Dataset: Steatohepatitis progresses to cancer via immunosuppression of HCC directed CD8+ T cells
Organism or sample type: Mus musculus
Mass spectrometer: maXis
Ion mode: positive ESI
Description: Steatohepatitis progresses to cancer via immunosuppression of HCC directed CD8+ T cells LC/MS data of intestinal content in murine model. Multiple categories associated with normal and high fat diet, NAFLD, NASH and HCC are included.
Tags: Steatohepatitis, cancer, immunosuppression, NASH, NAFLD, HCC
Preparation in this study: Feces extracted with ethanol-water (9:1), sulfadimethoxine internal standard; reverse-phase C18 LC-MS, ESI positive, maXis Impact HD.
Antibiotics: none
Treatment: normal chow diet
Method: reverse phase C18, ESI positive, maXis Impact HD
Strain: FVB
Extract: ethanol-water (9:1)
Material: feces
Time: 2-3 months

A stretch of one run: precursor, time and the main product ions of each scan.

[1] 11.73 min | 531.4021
'185.1296','4'|'220.1648','5'|'243.0663','4'|'255.2475','4'|'397.4867','5'|'405.3851','4'|'495.3035','8'|'512.4393','5'|'528.4372','5'|'531.3993','100'.

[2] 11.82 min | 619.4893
'295.2212','9'|'320.2289','5'|'321.2399','17'|'335.1256','4'|'347.2545','15'|'604.4756','4'|'616.4610','6'|'616.5057','4'|'617.4854','17'|'619.4928','100'.

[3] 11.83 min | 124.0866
'123.0910','21'|'123.1181','5'|'123.9724','6'|'124.0393','32'|'124.0862','100'.

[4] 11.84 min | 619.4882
'175.1114','6'|'193.1278','4'|'197.1389','4'|'295.2231','4'|'347.2598','28'|'455.2761','5'|'616.4702','11'|'617.3986','6'|'617.4694','21'|'619.4903','100'.

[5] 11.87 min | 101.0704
'99.9389','14'|'100.0740','18'|'100.5095','13'|'101.0703','100'.

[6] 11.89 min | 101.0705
'98.0086','23'|'101.0704','100'.

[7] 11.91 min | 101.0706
'98.0251','13'|'101.0707','100'.

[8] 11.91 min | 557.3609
'89.0578','8'|'165.0919','7'|'236.0591','7'|'289.2168','7'|'377.1791','7'|'394.7512','7'|'419.2119','7'|'420.2330','14'|'555.3171','7'|'557.3601','100'.

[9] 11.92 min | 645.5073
'216.1398','9'|'334.2064','7'|'347.2507','15'|'420.2149','5'|'624.4309','5'|'642.4887','10'|'643.3091','6'|'643.4423','11'|'643.4851','17'|'645.5113','100'.

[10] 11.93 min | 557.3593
'192.8672','13'|'216.1431','11'|'269.2009','13'|'351.1592','14'|'419.2116','23'|'420.2293','28'|'452.3974','13'|'554.5114','11'|'555.4455','16'|'557.3578','100'.

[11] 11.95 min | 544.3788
'145.0869','4'|'172.0782','5'|'173.0855','6'|'186.0896','6'|'201.1157','45'|'202.1219','6'|'216.1391','100'|'217.1397','10'|'542.4247','5'|'544.3799','8'.

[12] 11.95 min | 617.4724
'241.0710','6'|'292.0924','7'|'321.2311','8'|'347.2569','9'|'604.4809','15'|'614.3961','6'|'614.4955','10'|'615.4283','12'|'615.4880','34'|'617.4752','100'.

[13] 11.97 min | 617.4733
'203.1040','6'|'301.2596','9'|'319.2205','7'|'324.2903','6'|'335.2201','17'|'337.2782','9'|'614.4725','8'|'615.4207','8'|'615.4772','41'|'617.4757','100'.

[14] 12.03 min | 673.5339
'83.0848','8'|'263.2356','10'|'299.2531','10'|'339.2793','8'|'340.2700','14'|'357.2787','100'|'358.2875','18'|'375.2919','15'|'671.4581','22'|'671.4963','24'.

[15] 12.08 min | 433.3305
'137.0673','8'|'187.0078','8'|'239.1283','8'|'323.2182','10'|'331.2582','8'|'347.2637','8'|'351.2555','9'|'395.3581','10'|'431.3885','23'|'433.3257','100'.

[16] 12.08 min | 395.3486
'83.0892','10'|'161.1294','9'|'203.1894','8'|'305.2636','7'|'352.8291','7'|'374.9036','7'|'375.3164','7'|'388.3257','7'|'393.2734','8'|'395.3467','100'.

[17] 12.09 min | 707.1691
'149.0441','3'|'176.1435','3'|'225.0598','3'|'355.0715','3'|'537.5026','3'|'705.1964','3'|'705.4653','3'|'705.5150','3'|'705.5826','4'|'707.1680','100'.

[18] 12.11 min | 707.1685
'223.0640','2'|'226.0362','2'|'355.0745','2'|'357.0657','2'|'371.0939','2'|'373.0939','2'|'445.1306','3'|'447.1171','2'|'703.5288','2'|'707.1671','100'.

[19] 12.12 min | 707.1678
'223.0628','1'|'225.0475','1'|'299.0646','1'|'371.1039','1'|'372.0846','1'|'373.0960','2'|'704.5169','2'|'705.5132','2'|'705.5498','2'|'707.1677','100'.

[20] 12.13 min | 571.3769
'132.0963','6'|'324.1310','7'|'402.3459','6'|'429.3548','6'|'432.2139','6'|'433.2343','21'|'434.2391','24'|'501.3141','6'|'568.4330','8'|'571.3733','100'.

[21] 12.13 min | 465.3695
'118.0871','6'|'183.0462','6'|'191.1015','6'|'209.0128','6'|'233.1198','7'|'427.3494','11'|'457.8664','9'|'463.2977','6'|'463.3574','48'|'465.3686','100'.

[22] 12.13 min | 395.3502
'185.0429','7'|'202.1203','9'|'252.1908','10'|'268.1167','10'|'351.1541','8'|'376.0549','9'|'393.1819','10'|'393.2506','8'|'393.2863','12'|'395.3490','100'.

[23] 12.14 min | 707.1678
'225.0426','3'|'227.0392','2'|'256.2482','3'|'286.0123','2'|'299.0701','3'|'300.0579','2'|'355.0692','3'|'372.0927','2'|'678.9458','2'|'707.1691','100'.

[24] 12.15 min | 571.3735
'282.1272','6'|'311.1248','9'|'391.1864','16'|'392.1732','5'|'433.2357','16'|'434.2332','12'|'435.2448','9'|'503.3076','17'|'569.3849','8'|'571.3777','100'.

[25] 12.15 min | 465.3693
'175.1559','4'|'177.0124','3'|'201.1126','12'|'248.0126','4'|'361.0844','4'|'444.2361','5'|'462.3344','4'|'463.3104','6'|'463.3546','29'|'465.3712','100'.

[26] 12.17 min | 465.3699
'151.0710','12'|'191.0050','8'|'192.1065','10'|'241.1080','9'|'277.1906','8'|'437.9240','8'|'463.1500','8'|'463.3513','34'|'463.4052','9'|'465.3693','100'.

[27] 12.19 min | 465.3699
'179.0685','10'|'296.1089','5'|'395.2959','5'|'419.3518','5'|'431.9669','6'|'445.3987','6'|'451.2566','5'|'462.3943','6'|'463.3604','33'|'465.3702','100'.

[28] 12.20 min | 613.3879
'400.2591','3'|'423.3586','5'|'571.3753','5'|'572.3706','3'|'573.2274','3'|'610.4270','3'|'610.5868','3'|'611.4351','3'|'611.4775','4'|'613.3867','100'.

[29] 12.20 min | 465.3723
'155.0099','6'|'172.1110','5'|'179.0673','5'|'279.1497','5'|'396.3577','8'|'436.4706','6'|'462.4027','9'|'462.4490','6'|'463.3631','35'|'465.3680','100'.

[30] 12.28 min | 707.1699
'171.1191','11'|'190.0190','8'|'225.0616','8'|'227.8067','8'|'369.2859','8'|'545.3595','8'|'582.4473','9'|'642.4583','10'|'705.5229','11'|'707.1655','100'.

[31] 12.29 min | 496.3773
'173.0872','6'|'176.9984','4'|'188.1110','4'|'201.1147','41'|'202.1178','10'|'216.1380','100'|'217.1407','22'|'419.3527','5'|'494.3565','7'|'496.3831','12'.

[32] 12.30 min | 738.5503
'601.4865','12'|'624.1899','7'|'709.9545','7'|'719.3528','7'|'735.4991','15'|'735.9476','8'|'736.0095','11'|'736.0877','7'|'736.4863','11'|'738.5565','100'.

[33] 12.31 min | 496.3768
'172.0762','8'|'173.0844','10'|'201.1167','29'|'202.1185','6'|'216.1392','100'|'217.1404','7'|'234.1495','9'|'494.3642','4'|'494.5600','8'|'496.3841','17'.

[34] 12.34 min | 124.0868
'83.0584','5'|'124.0870','100'.

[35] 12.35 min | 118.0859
'116.9671','17'|'117.9603','7'|'118.0870','100'|'118.1129','10'.

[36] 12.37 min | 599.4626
'95.0844','4'|'191.0420','4'|'247.8267','5'|'253.2292','5'|'317.2187','4'|'319.2261','5'|'391.1922','5'|'596.5214','5'|'597.4576','24'|'599.4635','100'.

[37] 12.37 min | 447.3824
'95.0875','21'|'179.0719','34'|'188.1091','18'|'193.0875','30'|'235.1628','17'|'260.1456','18'|'297.2389','17'|'417.3661','19'|'445.3638','54'|'447.3835','100'.

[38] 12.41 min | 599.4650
'243.0984','7'|'310.3623','7'|'312.2398','7'|'319.2289','11'|'321.2375','9'|'376.1760','6'|'426.2979','6'|'597.3822','9'|'597.4400','24'|'599.4650','100'.

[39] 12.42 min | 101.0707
'100.0733','41'|'100.1182','11'|'100.8652','4'|'101.0706','100'.

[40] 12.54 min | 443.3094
'81.0731','5'|'104.9923','21'|'149.1372','5'|'161.9737','5'|'301.2442','5'|'383.2841','5'|'389.3115','5'|'427.3303','5'|'441.3298','17'|'443.3098','100'.

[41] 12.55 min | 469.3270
'104.9945','23'|'161.0829','7'|'162.0592','6'|'185.1155','7'|'216.1348','12'|'437.3002','6'|'451.3720','6'|'466.5369','9'|'467.3738','6'|'469.3233','100'.

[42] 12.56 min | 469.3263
'104.9922','13'|'188.1032','9'|'190.0993','5'|'276.0984','6'|'409.3008','18'|'453.0340','5'|'466.3595','6'|'466.5424','5'|'467.5294','9'|'469.3283','100'.

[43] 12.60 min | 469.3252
'104.9885','20'|'131.0912','8'|'234.1492','14'|'409.3029','10'|'410.3070','9'|'427.1400','7'|'467.3755','14'|'467.4573','7'|'467.5494','7'|'469.3253','100'.

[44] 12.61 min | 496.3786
'173.0888','16'|'188.1065','42'|'191.0929','12'|'216.1370','100'|'217.1405','28'|'234.1469','49'|'235.1522','15'|'494.3991','16'|'494.5379','13'|'496.3743','64'.

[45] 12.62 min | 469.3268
'104.9938','17'|'161.0287','7'|'184.8900','7'|'216.1441','7'|'277.1380','7'|'449.1703','7'|'456.9355','7'|'466.3826','13'|'466.5316','16'|'469.3281','100'.

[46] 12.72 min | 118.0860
'102.9621','12'|'118.0859','100'.

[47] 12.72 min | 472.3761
'173.0863','11'|'186.0885','4'|'188.0993','6'|'201.1137','31'|'202.1199','4'|'216.1378','100'|'217.1427','20'|'469.3642','21'|'470.3630','16'|'472.3714','11'.

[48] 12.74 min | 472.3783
'172.0787','8'|'173.0831','13'|'174.0868','5'|'188.1065','7'|'201.1157','36'|'216.1380','100'|'217.1429','13'|'469.3596','23'|'470.3705','16'|'472.3810','18'.

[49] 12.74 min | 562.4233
'264.2683','8'|'295.1152','13'|'308.1271','19'|'350.1731','6'|'365.1930','6'|'542.4908','7'|'546.3917','8'|'559.1247','7'|'560.3871','6'|'562.4272','100'.

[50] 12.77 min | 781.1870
'149.0448','2'|'355.0661','4'|'357.0661','3'|'360.0251','3'|'371.0989','3'|'372.1032','3'|'446.1320','3'|'777.5247','3'|'779.5807','5'|'781.1880','100'.

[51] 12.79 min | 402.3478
'111.1218','5'|'137.0595','25'|'155.1080','7'|'177.0877','10'|'191.1052','6'|'287.1390','5'|'316.1759','6'|'383.1731','5'|'400.3547','10'|'402.3464','100'.

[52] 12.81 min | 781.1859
'301.0572','3'|'356.0663','3'|'371.0903','4'|'372.0923','3'|'372.1155','4'|'693.9908','3'|'777.5859','5'|'778.5720','3'|'779.5595','6'|'781.1872','100'.

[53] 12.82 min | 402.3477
'111.0437','28'|'136.0486','22'|'137.0598','32'|'138.0655','37'|'150.0401','11'|'177.0909','49'|'195.1286','11'|'400.2562','22'|'400.2899','15'|'402.3460','100'.

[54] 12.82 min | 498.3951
'167.0694','4'|'187.0826','4'|'201.1143','21'|'216.1387','100'|'218.1488','5'|'395.0149','4'|'454.3403','4'|'480.5099','6'|'495.3701','4'|'498.3934','11'.

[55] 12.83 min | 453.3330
'161.0813','2'|'178.0941','2'|'183.0418','2'|'184.0558','2'|'187.0379','31'|'309.0672','2'|'434.1228','2'|'439.1423','2'|'451.2361','2'|'453.3322','100'.

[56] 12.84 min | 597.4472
'142.9371','16'|'317.2077','15'|'319.2257','24'|'457.3262','14'|'469.3769','16'|'474.3929','10'|'581.3936','10'|'594.4800','27'|'595.4951','25'|'597.4498','100'.

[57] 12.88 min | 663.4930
'347.2524','11'|'421.2502','6'|'450.1201','5'|'528.3653','5'|'576.4570','7'|'649.4913','5'|'660.5289','20'|'661.4528','14'|'661.5072','15'|'663.4899','100'.

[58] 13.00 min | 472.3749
'153.0542','11'|'177.0816','11'|'188.1101','42'|'216.1383','100'|'217.1226','14'|'217.1473','11'|'218.1175','30'|'234.1476','40'|'254.0993','13'|'355.8244','11'.

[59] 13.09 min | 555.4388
'83.0871','5'|'142.9389','15'|'277.1450','6'|'452.2989','4'|'452.3639','5'|'511.2910','6'|'520.5051','6'|'536.5121','5'|'553.3699','5'|'555.4344','100'.

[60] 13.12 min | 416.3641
'91.0530','6'|'150.0673','13'|'151.0756','62'|'153.0869','6'|'166.0927','6'|'177.0840','7'|'191.1042','32'|'295.0812','6'|'373.3225','8'|'416.3629','100'.
